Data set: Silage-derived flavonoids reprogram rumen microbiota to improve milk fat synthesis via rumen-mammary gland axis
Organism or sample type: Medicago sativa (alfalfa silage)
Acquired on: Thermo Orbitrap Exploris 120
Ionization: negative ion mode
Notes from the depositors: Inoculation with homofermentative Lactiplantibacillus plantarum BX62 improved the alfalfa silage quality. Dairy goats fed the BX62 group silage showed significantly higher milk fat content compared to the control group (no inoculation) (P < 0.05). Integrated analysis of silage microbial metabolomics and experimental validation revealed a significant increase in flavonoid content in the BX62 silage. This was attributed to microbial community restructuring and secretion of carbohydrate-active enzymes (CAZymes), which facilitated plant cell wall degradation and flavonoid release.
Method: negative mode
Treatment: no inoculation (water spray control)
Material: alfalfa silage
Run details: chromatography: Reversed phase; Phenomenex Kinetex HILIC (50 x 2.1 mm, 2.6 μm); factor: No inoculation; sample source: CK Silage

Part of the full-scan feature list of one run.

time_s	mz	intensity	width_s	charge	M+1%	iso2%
302	309.172	1.6e6	9	-	-	-
302	349.236	1.5e6	3	-	-	-
302	439.268	1.4e6	4	-	-	-
302	569.298	1.3e6	8	1	30	-
303	655.350	1.6e6	32	-	-	-
303	114.169	1.6e6	7	-	-	-
303	1129.538	1.3e6	8	-	-	-
303	299.026	1.2e6	3	-	-	-
303	461.212	1.0e6	4	-	-	-
303	1008.626	2.4e6	2	1	66	-
303	645.255	1.2e6	6	-	-	-
303	521.419	1.2e6	3	-	-	-
303	537.414	1.1e6	4	1	56	-
304	1030.516	2.7e6	11	-	-	-
304	279.171	1.9e6	4	-	-	-
304	307.203	1.6e6	4	-	-	-
304	337.164	1.6e6	7	-	-	-
304	782.375	1.2e6	4	1	53	36
304	529.230	5.1e6	9	1	25	-
304	576.497	2.3e6	2	1	42	-
304	407.002	1.2e6	6	-	-	-
304	517.424	9.6e5	2	1	32	-
304	334.250	3.6e6	2	1	17	28
304	661.357	1.6e6	7	1	45	-
304	327.289	1.2e6	6	-	-	-
305	793.399	5.2e6	7	1	50	16
305	813.356	4.8e6	2	1	72	45
305	543.439	1.4e6	2	-	-	-
305	405.004	1.4e6	5	-	-	-
305	301.119	1.2e6	9	-	-	-
305	625.165	3.0e6	3	1	49	33
305	91.021	1.5e6	2	-	-	-
305	823.409	1.4e6	5	1	45	-
305	779.336	1.4e6	2	1	58	49
305	691.432	1.2e6	8	-	-	-
305	283.263	1.1e6	7	-	-	-
306	224.026	3.8e6	3	-	-	-
306	240.058	3.8e6	3	1	9	-
306	241.055	3.2e6	3	-	-	-
306	297.046	2.7e6	3	-	-	-
306	225.024	2.5e6	2	-	-	-
306	341.268	1.9e6	3	1	19	-
306	379.283	1.9e6	4	1	23	-
306	193.071	1.7e6	7	-	-	-
306	654.254	1.6e6	7	1	43	-
306	165.040	1.5e6	3	-	-	-
306	255.232	1.3e6	7	-	-	-
306	267.090	9.9e5	7	-	-	-
306	348.253	3.8e6	3	1	25	-
306	253.092	2.9e6	7	1	15	-
307	360.266	6.1e6	3	1	20	-
307	384.310	1.1e6	3	-	-	-
307	376.261	1.1e6	3	-	-	-
307	505.424	9.6e5	2	-	-	-
307	867.183	5.4e6	6	1	80	94
307	894.202	3.6e6	6	1	85	75
307	455.409	1.5e6	2	1	39	-
307	83.377	1.2e6	1	-	-	-
308	362.266	1.8e6	5	-	-	-
308	83.377	2.7e6	2	-	-	-
308	83.489	1.1e6	2	-	-	-
308	1026.584	1.0e6	2	-	-	-
309	605.275	3.2e6	3	1	37	-
309	874.391	1.2e6	3	1	72	30
309	564.266	1.1e6	3	2	39	-
309	774.430	1.1e6	2	1	51	-
309	334.237	6.5e6	3	1	20	-
309	134.894	4.3e6	4	-	-	-
309	316.240	3.6e6	3	1	22	34
309	406.258	3.6e6	3	1	24	-
309	671.345	2.3e6	12	1	36	13
309	677.352	1.8e6	2	-	-	-
309	81.711	1.8e6	2	-	-	-
309	446.225	1.3e6	14	-	-	-
309	463.298	1.3e6	2	-	-	-
309	841.508	1.3e6	6	-	-	-
309	396.195	1.2e6	2	-	-	-
309	291.232	1.2e6	2	-	-	-
309	340.284	1.1e6	5	-	-	-
309	567.461	9.8e5	3	1	34	-
309	579.282	9.7e5	6	-	-	-
309	81.600	5.4e6	2	-	-	-
309	439.279	4.5e6	3	1	22	-
309	491.256	3.6e6	2	2	54	-
309	758.435	2.5e6	2	1	41	-
309	389.289	2.5e6	3	-	-	-
309	421.224	2.2e6	10	-	-	-
309	698.411	2.0e6	2	1	43	-
309	90.612	1.8e6	6	-	-	-
309	607.455	1.6e6	7	1	32	-
309	620.463	1.4e6	4	1	41	-
309	370.214	1.4e6	4	-	-	-
309	81.822	1.3e6	3	-	-	-
309	499.269	1.3e6	5	1	28	-
309	1075.707	1.2e6	3	1	66	41
309	507.367	1.0e6	5	1	40	-
309	983.517	1.0e6	3	-	-	-
309	843.527	9.6e5	5	-	-	-
310	785.403	2.1e6	4	1	55	-
310	491.372	1.7e6	7	-	-	-
310	527.349	1.5e6	3	1	37	36
310	753.575	1.5e6	3	1	53	-
310	136.891	1.3e6	7	-	-	-
310	429.193	1.0e6	2	-	-	-
310	858.397	1.2e6	3	1	59	-
311	365.281	2.4e6	3	-	-	-
311	283.067	1.9e6	9	-	-	-
311	609.506	1.4e6	2	-	-	-
311	767.591	4.1e6	2	1	52	-
311	391.260	3.5e6	7	1	24	39
311	76.165	2.4e6	11	-	-	-
311	978.653	1.8e6	2	1	64	-
311	301.034	1.8e6	6	1	19	-
311	1089.721	1.3e6	2	1	73	-
311	533.455	1.3e6	1	-	-	-
311	313.163	1.0e6	13	-	-	-
311	635.524	1.0e6	2	-	-	-
311	473.310	3.5e6	3	1	28	-
311	686.532	2.9e6	2	1	53	-
311	1076.785	2.8e6	2	1	66	49
311	702.474	2.5e6	3	1	41	-
311	446.326	1.4e6	3	1	38	-
311	749.523	1.1e6	5	-	-	-
311	353.199	1.0e6	9	-	-	-
312	379.156	4.6e6	3	1	30	-
312	476.276	2.8e6	6	1	33	-
312	769.568	1.6e6	2	1	51	-
312	648.519	1.3e6	3	-	-	-
312	445.221	4.4e6	14	-	-	-
312	373.167	3.4e6	7	1	21	-
312	853.474	2.9e6	16	1	61	-
312	490.225	2.6e6	4	1	34	-
312	557.456	2.3e6	2	1	35	-
312	331.203	2.0e6	5	-	-	-
312	596.249	1.8e6	4	-	-	-
312	660.436	1.3e6	3	1	41	-
312	284.221	1.3e6	4	-	-	-
312	1067.514	5.2e6	3	1	73	31
313	369.299	4.4e6	3	1	25	-
313	569.230	3.4e6	4	1	40	29
313	293.188	2.2e6	5	1	15	-
314	533.253	4.5e6	4	1	35	7
314	521.455	2.8e6	2	1	35	-
314	363.265	1.4e6	4	1	23	-
314	313.274	1.0e6	3	1	29	-
314	619.290	9.6e5	4	1	37	-
315	353.341	1.6e6	4	1	26	-
315	688.560	2.3e6	7	1	51	38
315	766.521	2.2e6	4	1	56	40
315	533.455	1.8e6	2	1	36	-
315	650.425	1.4e6	6	1	36	-
315	495.440	1.0e6	2	-	-	-
316	340.284	1.7e6	3	-	-	-
316	350.268	1.2e6	4	1	25	-
316	71.681	1.2e6	1	-	-	-
316	507.440	3.5e6	2	1	37	-
316	623.406	2.5e6	6	1	42	26
316	365.195	2.1e6	8	-	-	-
316	513.235	1.3e6	6	1	32	-
316	289.193	1.3e6	3	-	-	-
316	447.294	9.7e5	2	-	-	-
316	313.077	6.8e6	2	1	21	15
316	71.682	2.7e6	2	-	-	-
316	863.374	2.1e6	2	1	73	53
316	165.040	2.1e6	3	-	-	-
316	71.904	1.6e6	2	-	-	-
316	239.059	1.5e6	2	-	-	-
316	699.183	1.4e6	2	1	58	40
316	71.793	1.3e6	2	-	-	-
316	297.046	1.3e6	2	1	24	-
317	427.178	2.3e6	7	1	26	-
317	1153.538	2.0e6	6	1	57	22
317	587.429	1.9e6	10	-	-	-
317	469.282	1.5e6	4	1	27	30
317	983.516	1.3e6	10	-	-	-
317	223.028	1.2e6	3	-	-	-
317	74.684	1.1e6	2	-	-	-
317	515.349	1.7e6	4	1	38	31
317	626.453	1.3e6	4	1	37	33
318	378.299	4.9e6	4	1	24	-
318	441.295	2.2e6	3	1	26	-
318	293.247	1.6e6	3	1	19	-
319	460.260	5.7e6	4	-	-	-
319	487.279	5.5e6	3	1	29	-
319	414.276	3.0e6	4	1	23	34
319	462.257	1.7e6	4	-	-	-
319	524.209	1.4e6	3	1	42	-
320	455.311	6.3e6	2	1	28	-
320	363.265	1.4e6	3	1	19	-
320	461.264	1.7e6	4	-	-	-
320	495.367	1.3e6	2	1	24	-
320	492.240	1.3e6	2	-	-	-
320	629.282	1.2e6	9	1	33	-
320	541.364	6.0e6	3	1	33	9
320	696.518	5.3e6	3	1	45	14
320	371.151	4.3e6	4	1	20	-
320	650.534	1.7e6	3	1	39	-
320	301.119	1.0e6	4	-	-	-
321	349.236	4.8e6	3	1	18	-
321	225.221	3.7e6	3	-	-	-
321	90.612	2.7e6	2	-	-	-
321	634.368	2.7e6	14	-	-	-
321	621.470	2.5e6	2	1	52	-
321	529.445	2.1e6	4	1	35	-
321	226.225	1.0e6	2	-	-	-
321	567.461	9.6e5	3	-	-	-
321	967.695	3.6e6	3	1	52	-
321	985.742	3.4e6	3	1	66	27
321	465.304	1.4e6	3	-	-	-
321	655.347	1.3e6	3	1	50	-
321	971.726	1.3e6	3	1	55	-
321	1078.799	1.3e6	3	1	56	47
321	931.697	1.2e6	3	1	63	-
321	933.712	1.2e6	3	1	62	-
321	597.417	1.1e6	4	-	-	-
322	943.696	5.3e6	3	1	59	26
322	355.156	5.2e6	3	1	27	-
322	983.727	3.3e6	3	1	66	-
322	380.278	2.8e6	4	1	26	-
322	301.034	2.5e6	5	-	-	-
322	965.681	2.1e6	3	1	53	-
322	391.250	1.1e6	9	-	-	-
322	955.696	9.5e5	2	1	56	-
322	291.208	5.6e6	4	1	18	24
322	395.219	3.1e6	4	1	24	-
322	76.277	2.5e6	3	-	-	-
322	569.477	2.1e6	3	1	42	-
322	969.710	1.9e6	3	1	53	-
322	941.681	1.8e6	3	1	60	-
322	321.209	1.7e6	6	-	-	-
322	387.273	1.5e6	4	1	20	-
322	449.310	1.2e6	3	-	-	-
322	733.499	1.2e6	3	1	42	-
322	738.508	1.1e6	4	-	-	-
322	833.544	9.8e5	4	1	55	-
322	553.481	9.5e5	2	-	-	-
322	633.365	8.0e6	14	-	-	-
322	695.462	7.0e6	4	1	40	-
322	721.497	6.8e6	4	1	34	11
322	76.165	6.3e6	4	-	-	-
322	659.463	6.3e6	3	1	35	-
322	697.478	6.2e6	4	1	47	-
322	699.493	5.3e6	4	1	38	22
322	661.478	5.3e6	4	1	41	12
322	683.463	5.1e6	4	1	35	-
322	90.612	4.9e6	3	-	-	-
322	709.478	4.8e6	4	1	38	-
322	693.447	4.4e6	6	1	52	-
322	669.447	3.8e6	3	1	44	-
322	285.039	3.5e6	5	1	21	-
322	845.542	3.3e6	4	1	59	-
322	433.234	3.0e6	4	1	21	-
322	401.198	2.9e6	5	1	33	-
322	90.723	1.9e6	4	-	-	-
322	82.834	1.6e6	3	-	-	-
322	773.530	1.6e6	3	1	33	-
322	739.525	1.6e6	7	1	71	-
322	91.060	1.5e6	4	-	-	-
322	741.468	1.5e6	3	1	38	-
322	741.539	1.4e6	3	1	63	-
322	813.480	1.4e6	4	1	53	-
322	759.515	1.3e6	4	1	37	-
322	871.558	1.3e6	5	1	73	-
322	725.508	1.2e6	3	1	40	-
322	857.545	1.1e6	5	1	58	-
322	843.527	1.1e6	4	1	59	-
322	737.512	1.1e6	4	-	-	-
322	727.525	1.1e6	3	1	38	-
322	76.389	1.0e6	2	-	-	-
322	875.515	1.0e6	4	1	50	-
322	771.515	9.8e5	4	1	39	-
322	354.299	9.5e5	3	-	-	-
323	297.242	5.3e6	4	1	23	-
323	563.502	2.8e6	2	1	45	-
323	801.479	2.3e6	5	1	51	-
323	847.560	1.9e6	4	1	43	-
323	317.224	6.2e6	3	1	18	35
323	381.172	1.0e6	3	-	-	-
324	393.276	2.7e6	2	1	26	32
324	897.399	2.8e6	13	1	27	-
324	612.474	6.1e6	3	1	39	32
324	594.463	2.0e6	4	1	38	30
324	375.183	1.7e6	11	-	-	-
324	647.442	1.5e6	3	1	42	38
324	307.263	1.3e6	2	1	23	-
325	583.412	1.5e6	3	1	33	38
325	599.524	2.5e6	3	1	44	-
325	495.323	1.8e6	5	1	35	35
325	459.346	1.7e6	5	1	35	-
325	639.494	1.7e6	3	1	41	-
325	326.268	1.3e6	4	-	-	-
325	736.482	1.0e6	4	-	-	-
326	365.162	2.9e6	10	-	-	-
326	390.285	2.6e6	2	1	27	-
326	1025.491	1.6e6	9	1	57	-
326	522.341	9.8e5	6	1	26	-
326	763.351	3.0e6	17	1	43	14
326	461.183	2.8e6	10	-	-	-
326	881.413	1.5e6	15	1	54	16
326	369.274	1.1e6	5	-	-	-
326	389.144	9.5e5	8	1	33	-
327	79.906	1.3e6	3	-	-	-
328	590.490	1.7e6	5	1	38	39
328	354.299	5.3e6	3	1	20	-
328	390.276	3.1e6	4	1	26	38
328	417.295	2.0e6	4	1	20	-
328	630.485	1.1e6	3	-	-	-
328	462.276	2.4e6	4	1	28	25
328	489.295	1.9e6	4	1	35	-
328	312.253	1.5e6	5	1	20	-
329	269.247	7.7e6	3	1	17	-
329	426.299	3.3e6	5	1	31	-
329	392.242	2.5e6	6	1	28	-
329	509.338	3.3e6	3	1	37	31
329	384.274	1.2e6	5	-	-	-
330	431.311	5.8e6	4	1	23	-
330	513.235	1.8e6	8	1	26	-
330	662.503	1.2e6	4	1	46	-
330	571.314	1.1e6	7	-	-	-
330	468.240	1.9e6	4	1	36	-
330	694.505	1.8e6	4	1	49	-
330	445.221	1.4e6	12	1	28	-
330	1015.219	1.1e6	3	1	80	108
331	688.342	1.7e6	8	-	-	-
331	574.458	1.4e6	3	1	45	38
331	285.242	1.3e6	6	1	20	-
331	394.331	1.1e6	3	-	-	-
331	430.307	1.1e6	4	-	-	-
331	499.162	2.5e6	8	1	27	-
332	716.593	1.4e6	9	1	63	40
332	687.339	4.3e6	8	-	-	-
332	356.279	2.1e6	5	-	-	-
332	705.349	1.7e6	10	1	43	-
332	295.263	1.4e6	3	-	-	-
332	585.256	1.2e6	8	1	24	-
332	569.297	1.1e6	11	1	29	-
334	721.368	1.2e6	12	1	18	-
334	351.183	1.0e6	18	-	-	-
334	601.422	1.0e6	6	1	36	-
334	748.473	3.0e6	10	1	55	-
334	479.222	1.2e6	3	1	47	45
335	728.474	3.2e6	4	1	55	18
335	631.488	4.1e6	4	1	35	-
335	968.220	1.7e6	3	1	88	79
336	862.677	2.7e6	4	1	50	18
336	941.201	2.7e6	3	1	75	90
336	894.682	2.2e6	4	1	63	19
336	631.349	1.4e6	15	1	33	-
336	668.417	9.9e5	3	1	37	-
337	847.485	6.5e6	12	1	52	21
337	583.313	4.8e6	6	1	28	7
337	383.188	4.7e6	3	1	27	-
337	319.239	4.0e6	4	1	21	35
337	859.520	2.2e6	6	1	46	-
337	665.354	2.1e6	8	1	37	-
337	567.533	1.9e6	2	1	41	-
337	251.095	1.6e6	35	-	-	-
337	671.344	1.4e6	14	1	36	-
337	372.302	1.2e6	3	1	21	30
337	93.054	1.1e6	11	-	-	-
337	609.271	6.4e6	9	1	38	9
337	829.474	1.3e6	17	-	-	-
337	551.284	1.2e6	8	1	33	-
337	590.444	1.2e6	14	1	36	-
337	819.412	9.7e5	17	-	-	-
337	771.388	9.6e5	18	-	-	-
337	820.183	8.4e6	3	1	71	57
337	159.978	2.1e6	20	-	-	-
337	82.954	1.1e6	15	-	-	-
338	879.398	2.2e6	12	1	47	-
338	845.424	1.9e6	15	1	60	-
338	556.286	2.6e6	12	-	-	-
338	139.006	1.4e6	20	-	-	-
339	511.354	1.4e6	4	1	35	28
339	572.478	1.6e6	3	1	41	29
340	831.490	6.5e6	17	1	52	-
340	402.299	4.0e6	4	1	31	-
340	438.276	2.9e6	3	1	28	27
340	623.287	2.5e6	10	1	36	-
340	587.287	1.3e6	12	-	-	-
340	465.295	1.2e6	4	1	33	-
340	607.350	1.2e6	17	-	-	-
340	515.263	4.1e6	8	1	34	-
340	502.225	1.2e6	4	1	42	-
340	714.574	1.1e6	8	-	-	-
340	609.391	6.7e6	4	1	39	33
340	657.365	2.2e6	14	1	35	-
340	375.302	1.1e6	4	1	26	-
341	279.126	2.1e6	8	1	14	-
341	636.409	1.8e6	3	1	38	-
341	633.435	2.0e6	4	1	39	11
342	339.325	1.4e6	6	1	23	-
343	527.287	5.7e6	8	1	29	-
343	809.494	2.0e6	4	1	49	43
343	813.433	1.6e6	16	-	-	-
343	811.419	1.6e6	17	1	54	-
343	836.512	1.0e6	3	-	-	-
343	749.477	1.2e6	6	-	-	-
343	847.436	1.0e6	18	-	-	-
345	200.858	2.9e6	11	-	-	-
